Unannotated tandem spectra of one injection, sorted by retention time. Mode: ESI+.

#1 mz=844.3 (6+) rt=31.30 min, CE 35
tall, above 50% of base peak: 814.7 895.5 1085.8. medium, 15-50%: 685.4 741.8 742.5 923.6 972.9 991.6 992.4.

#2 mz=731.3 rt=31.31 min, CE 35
tall, above 50% of base peak: 699.2. short, below 15%: 576.1 595.2 608.0 613.1 655.2 681.2.

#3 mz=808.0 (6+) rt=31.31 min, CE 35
tall, above 50% of base peak: 759.9 1012.8. medium, 15-50%: 741.9 840.7 847.0 903.6 919.0 1120.5. short, below 15%: 685.4 899.9.

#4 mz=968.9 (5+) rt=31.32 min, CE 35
tall, above 50% of base peak: 1120.8. medium, 15-50%: 742.5 1158.2. short, below 15%: 685.5 741.6 840.8 925.5 1013.3 1122.9 1196.2.

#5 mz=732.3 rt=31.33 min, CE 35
tall, above 50% of base peak: 700.2. short, below 15%: 576.2 577.1 596.3 608.3 609.1 614.2 656.1 682.3 699.6.

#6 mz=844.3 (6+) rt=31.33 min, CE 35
tall, above 50% of base peak: 814.5 895.4 991.7 1085.5. medium, 15-50%: 685.5 741.9 791.1 877.8 972.8 1193.5.

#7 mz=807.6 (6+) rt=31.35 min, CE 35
tall, above 50% of base peak: 759.9 919.1 1013.1. medium, 15-50%: 742.0 840.7 846.8 900.1 903.6 1012.5 1120.6.

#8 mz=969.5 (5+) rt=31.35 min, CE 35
tall, above 50% of base peak: 1120.7. short, below 15%: 628.7 742.0 840.8 869.0 1012.8 1121.4 1159.0 1160.9 1196.3.

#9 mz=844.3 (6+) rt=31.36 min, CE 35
tall, above 50% of base peak: 895.3 991.7 1085.7. medium, 15-50%: 741.7 814.5 877.5 903.7 951.9 1193.5. short, below 15%: 685.4.

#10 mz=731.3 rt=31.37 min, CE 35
tall, above 50% of base peak: 699.1. short, below 15%: 445.0 576.1 595.1 608.1 613.2 645.1 655.1 681.1.

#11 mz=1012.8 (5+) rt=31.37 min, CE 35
tall, above 50% of base peak: 1193.3. medium, 15-50%: 1085.8. short, below 15%: 641.1 741.8 742.4 895.2 1194.1 1197.0 1231.1 1565.3.

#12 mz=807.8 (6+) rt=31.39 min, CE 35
tall, above 50% of base peak: 759.9 1012.6. medium, 15-50%: 741.8 767.3 847.0 900.0 903.3 919.2 1013.3 1120.6.

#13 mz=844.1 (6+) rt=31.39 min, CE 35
tall, above 50% of base peak: 814.7 895.3 1085.6. medium, 15-50%: 685.4 733.0 813.9 877.5 903.4 991.8. short, below 15%: 761.9.

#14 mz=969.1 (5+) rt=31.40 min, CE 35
tall, above 50% of base peak: 1120.8. medium, 15-50%: 742.1. short, below 15%: 628.9 676.5 685.3 685.9 732.9 869.3 1121.7 1196.2.

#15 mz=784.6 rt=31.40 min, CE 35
tall, above 50% of base peak: 502.4 504.4 522.3. medium, 15-50%: 599.5 607.5 608.2 630.2 643.3 655.8 671.0.

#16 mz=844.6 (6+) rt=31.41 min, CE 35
tall, above 50% of base peak: 814.6 895.3 991.9 1085.6. medium, 15-50%: 685.5 733.4 741.8 742.4 972.8 1086.3.

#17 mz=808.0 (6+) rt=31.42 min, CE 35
tall, above 50% of base peak: 759.8 1012.9. medium, 15-50%: 685.3 742.0 767.3 840.6 846.8 900.0 903.5 919.1.

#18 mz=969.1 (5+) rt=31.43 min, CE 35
tall, above 50% of base peak: 1120.7. medium, 15-50%: 742.0 1013.0. short, below 15%: 685.7 732.9 903.9 1050.9 1122.5 1158.6 1257.6.

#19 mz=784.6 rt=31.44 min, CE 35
tall, above 50% of base peak: 504.3 553.2 767.2. medium, 15-50%: 245.2 471.1 502.7 520.4 601.4 622.4 688.6.

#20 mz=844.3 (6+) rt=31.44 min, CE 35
tall, above 50% of base peak: 814.5 895.3 1085.6. medium, 15-50%: 685.2 741.7 742.4 877.8 973.0 991.7 992.4.

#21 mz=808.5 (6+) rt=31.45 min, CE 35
tall, above 50% of base peak: 759.9 1013.2. medium, 15-50%: 685.6 742.0 760.5 847.0 904.0 919.1 1012.6 1120.9.

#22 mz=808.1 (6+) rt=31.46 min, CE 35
tall, above 50% of base peak: 759.9 1012.7. medium, 15-50%: 742.0 840.7 847.1 903.6 918.9 919.7 1013.4 1120.6.

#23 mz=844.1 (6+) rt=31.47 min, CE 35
tall, above 50% of base peak: 814.4 895.2 1085.5. medium, 15-50%: 685.3 741.6 742.5 951.8 972.7 991.6 992.4.

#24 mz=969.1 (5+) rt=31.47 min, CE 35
tall, above 50% of base peak: 1120.7. short, below 15%: 632.4 685.2 733.0 741.7 742.4 840.8 1013.4 1158.6 1519.1.

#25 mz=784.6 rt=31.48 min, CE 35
tall, above 50% of base peak: 502.3 504.3 522.1 553.6 738.0 757.9. medium, 15-50%: 520.1 562.8 682.5 752.8.

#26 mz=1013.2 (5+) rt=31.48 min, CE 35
tall, above 50% of base peak: 1193.4. medium, 15-50%: 741.9 895.4 1231.0. short, below 15%: 685.3 733.1 963.7 991.9 1194.3 1341.6.

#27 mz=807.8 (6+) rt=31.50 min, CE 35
tall, above 50% of base peak: 759.9 1012.7. medium, 15-50%: 742.0 840.7 847.1 899.8 919.0 919.7 1013.3 1120.5.

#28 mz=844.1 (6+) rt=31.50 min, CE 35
tall, above 50% of base peak: 742.0 814.5 895.3 991.8 1085.6. medium, 15-50%: 685.4 903.6 910.9 951.9 972.9.

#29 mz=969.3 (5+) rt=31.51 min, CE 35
tall, above 50% of base peak: 1120.4. medium, 15-50%: 741.6. short, below 15%: 606.3 676.4 685.4 733.2 1050.5 1121.1 1158.1 1201.6.

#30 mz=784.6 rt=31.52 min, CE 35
tall, above 50% of base peak: 502.4 766.0. medium, 15-50%: 453.9 520.8 522.3 553.4 599.5 680.5 712.4 738.1.

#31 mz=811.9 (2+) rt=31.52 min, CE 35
tall, above 50% of base peak: 737.4. medium, 15-50%: 680.2 680.9 736.7 788.8. short, below 15%: 666.3 723.2 794.2 1165.6 1166.6.

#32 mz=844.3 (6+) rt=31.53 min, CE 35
tall, above 50% of base peak: 814.4 895.1 991.8 1085.5. medium, 15-50%: 685.3 742.0 923.5 1193.0. short, below 15%: 790.8 903.3.

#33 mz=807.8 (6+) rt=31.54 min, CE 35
tall, above 50% of base peak: 759.9 1012.9. medium, 15-50%: 741.9 840.8 847.2 900.1 903.6 919.1 1120.9. short, below 15%: 685.4.

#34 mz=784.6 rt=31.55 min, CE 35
tall, above 50% of base peak: 502.5 504.7 520.0 522.4 748.6 766.3. medium, 15-50%: 406.5 410.1 601.3 672.4.

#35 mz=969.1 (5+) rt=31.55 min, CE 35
tall, above 50% of base peak: 1120.4. medium, 15-50%: 1158.0. short, below 15%: 677.8 741.9 816.0 889.0 935.8 1050.5 1071.2 1169.7.

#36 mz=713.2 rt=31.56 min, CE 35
tall, above 50% of base peak: 361.1. short, below 15%: 260.2 328.1 331.2 345.1 346.2 353.1.

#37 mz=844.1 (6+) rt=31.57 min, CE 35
tall, above 50% of base peak: 742.0 895.5 1085.8. medium, 15-50%: 685.5 814.3 814.9 894.9 973.0 991.8 1085.1.

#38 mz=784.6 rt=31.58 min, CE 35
tall, above 50% of base peak: 502.2 504.5 690.5 702.4 715.2. medium, 15-50%: 520.3 522.4 641.1 716.3 750.7.

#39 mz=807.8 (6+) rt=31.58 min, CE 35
tall, above 50% of base peak: 759.8 1012.8. medium, 15-50%: 741.7 840.6 847.1 903.6 919.0 1120.4. short, below 15%: 685.2 733.1.

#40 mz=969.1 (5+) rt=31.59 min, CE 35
tall, above 50% of base peak: 1120.7. medium, 15-50%: 741.9. short, below 15%: 685.2 721.8 732.9 742.5 1013.1 1121.5 1152.3 1196.2.

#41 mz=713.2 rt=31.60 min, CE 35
tall, above 50% of base peak: 361.1. short, below 15%: 260.0 303.0 328.1 331.1 345.1 346.1 353.1.

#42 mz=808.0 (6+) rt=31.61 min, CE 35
tall, above 50% of base peak: 759.9 1012.8. medium, 15-50%: 741.8 840.7 847.0 903.3 919.0 1120.6. short, below 15%: 685.2 790.4.

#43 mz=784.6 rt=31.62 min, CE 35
tall, above 50% of base peak: 504.3 520.3. medium, 15-50%: 522.2 688.3 723.3 756.6 766.4. short, below 15%: 319.4 337.3 502.3.

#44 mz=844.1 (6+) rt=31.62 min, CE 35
tall, above 50% of base peak: 814.4 895.2 991.8 1085.5. medium, 15-50%: 685.4 733.1 741.8 903.4 951.7 972.6.

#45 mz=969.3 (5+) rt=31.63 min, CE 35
tall, above 50% of base peak: 1120.8. medium, 15-50%: 742.1. short, below 15%: 685.9 858.3 943.5 1122.0 1158.3 1196.3 1207.8 1484.8.

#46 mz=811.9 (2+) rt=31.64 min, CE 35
tall, above 50% of base peak: 737.1. medium, 15-50%: 666.8 680.2 680.9 789.0 1165.4 1166.5. short, below 15%: 723.5 737.9 1223.5.

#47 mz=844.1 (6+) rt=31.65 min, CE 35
tall, above 50% of base peak: 814.4 895.1 1085.5. medium, 15-50%: 685.4 741.9 877.7 904.0 923.3 991.8 1193.3.

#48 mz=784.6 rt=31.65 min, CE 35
tall, above 50% of base peak: 502.3 504.2 520.2 522.3 553.2 645.7 766.9. medium, 15-50%: 454.3 520.8 751.8.

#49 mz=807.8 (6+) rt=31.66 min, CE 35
tall, above 50% of base peak: 759.9 919.1 1012.8. medium, 15-50%: 741.8 742.5 840.8 847.0 900.0 903.7 1120.7.

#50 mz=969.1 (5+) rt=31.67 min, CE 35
tall, above 50% of base peak: 1120.5. medium, 15-50%: 562.8 685.2 1158.3 1170.0. short, below 15%: 741.5 905.3 953.5 1121.2 1144.7.

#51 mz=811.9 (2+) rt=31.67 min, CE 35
tall, above 50% of base peak: 681.0 736.9 737.7. medium, 15-50%: 666.6 680.1 723.4 788.8 1165.6 1166.6. short, below 15%: 1164.6.

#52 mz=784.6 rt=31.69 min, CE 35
tall, above 50% of base peak: 502.5 504.4. medium, 15-50%: 473.5 520.5 522.4 601.6 670.1 712.3 740.2 766.4.

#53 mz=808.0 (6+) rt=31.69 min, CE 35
tall, above 50% of base peak: 759.9 1012.9. medium, 15-50%: 741.9 840.5 846.8 900.2 903.3 918.7 919.4. short, below 15%: 602.8.

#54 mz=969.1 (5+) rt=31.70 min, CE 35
tall, above 50% of base peak: 1120.6. medium, 15-50%: 451.8 733.5 1680.4. short, below 15%: 686.0 727.8 741.9 1122.5 1440.2 1483.8.

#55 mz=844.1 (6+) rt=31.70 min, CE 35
tall, above 50% of base peak: 814.4 895.2 1085.6. medium, 15-50%: 685.3 741.9 877.6 992.2 1193.3. short, below 15%: 903.4 991.5.

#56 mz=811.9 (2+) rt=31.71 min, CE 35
tall, above 50% of base peak: 737.4. medium, 15-50%: 680.2 680.9 736.6 789.0. short, below 15%: 666.9 723.6 793.9 1165.5 1166.5.

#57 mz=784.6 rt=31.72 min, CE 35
tall, above 50% of base peak: 502.4 520.3. medium, 15-50%: 328.9 458.2 522.3 579.3 622.4 737.7 766.1 784.9.

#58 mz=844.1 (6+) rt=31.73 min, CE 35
tall, above 50% of base peak: 814.5 895.3 1085.6. medium, 15-50%: 733.4 742.0 877.7 903.7 972.9 991.8. short, below 15%: 951.6.

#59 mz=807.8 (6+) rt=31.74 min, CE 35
tall, above 50% of base peak: 760.0 1012.9. medium, 15-50%: 733.1 741.7 840.6 900.0 903.5 919.1 1120.4. short, below 15%: 846.7.

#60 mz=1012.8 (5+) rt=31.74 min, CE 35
tall, above 50% of base peak: 1193.7. medium, 15-50%: 685.6. short, below 15%: 537.1 667.2 676.1 742.1 895.7 1086.1 1231.4 1789.9.

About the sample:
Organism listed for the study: Spinacia oleracea
Instrument: LTQ-FT (Thermo Fisher Scientific)
Sample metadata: organism: Spinacia oleracea; tissue: leaf; cultivar: Kurohaminstarland
Study: Comparison of leaf metabolites among spinach varieties
Accession: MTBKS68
